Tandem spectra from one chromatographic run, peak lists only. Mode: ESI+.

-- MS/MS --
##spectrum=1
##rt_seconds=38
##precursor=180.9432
MZ	Intensity
101.003	10000
134.949	3088
100.935	3015

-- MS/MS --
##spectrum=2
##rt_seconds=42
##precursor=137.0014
MZ	Intensity
108.492	10000
134.917	5669
118.931	5156

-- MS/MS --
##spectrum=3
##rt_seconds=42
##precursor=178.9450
MZ	Intensity
101.004	10000
100.485	6567
102.006	4141
120.952	2524

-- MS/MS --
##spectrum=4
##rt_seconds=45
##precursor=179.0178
MZ	Intensity
101.003	10000
147.095	2993
106.961	1017
147.189	791

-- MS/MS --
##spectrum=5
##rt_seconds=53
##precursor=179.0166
MZ	Intensity
101.004	10000
107.004	4707
108.998	4216
127.884	4119
131.057	4119
139.964	3430
103.005	3333
158.975	3040

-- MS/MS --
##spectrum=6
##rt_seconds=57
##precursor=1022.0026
MZ	Intensity
943.982	10000
945.029	3982
266.046	3098
868.639	3098
944.970	2389
770.887	1770
958.287	1416
673.658	1239
551.509	443
594.105	443

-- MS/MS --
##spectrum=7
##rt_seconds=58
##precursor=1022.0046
MZ	Intensity
943.995	10000
945.019	2212
450.441	2028
434.856	1981
607.805	1797
655.119	1659
643.874	1567
449.943	1383
559.050	1383
822.918	1337
716.581	1152
944.628	1060
944.946	922
944.866	829

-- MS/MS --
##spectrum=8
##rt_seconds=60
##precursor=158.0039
MZ	Intensity
106.998	10000
115.972	5542
125.008	5542
125.969	5435
123.987	5107
116.002	4890

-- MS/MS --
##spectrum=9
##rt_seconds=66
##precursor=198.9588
MZ	Intensity
138.949	10000
174.971	6113
116.932	5669
156.959	5225
152.948	4888
186.930	3445
134.959	3110

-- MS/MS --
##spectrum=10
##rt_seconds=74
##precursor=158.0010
MZ	Intensity
99.489	10000
133.978	4539

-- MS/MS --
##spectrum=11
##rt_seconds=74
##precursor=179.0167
MZ	Intensity
101.004	10000
109.493	6343
134.952	4731
110.489	4302
136.936	4194

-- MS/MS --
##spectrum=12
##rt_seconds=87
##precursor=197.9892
MZ	Intensity
138.951	10000
134.952	6177
176.037	5293
156.970	5098
174.976	4607
176.978	4216
178.034	3040
177.119	2255

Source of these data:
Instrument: maXis
Preparation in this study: Compounds diluted from 10 mM DMSO stock to 10 µM in methanol; Kinetex C18 column, 7 min water-acetonitrile gradient with 0.1% formic acid; maXis qTOF, positive ESI, data-dependent MS/MS.
Study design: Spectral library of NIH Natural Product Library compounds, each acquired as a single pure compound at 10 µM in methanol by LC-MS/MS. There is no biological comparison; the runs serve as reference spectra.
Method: Bruker maXis qTOF, positive ESI, C18 reversed phase LC-MS/MS
Run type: standard
Material: natural product library compound MLS001049035
Project: NIH Natural Products Library
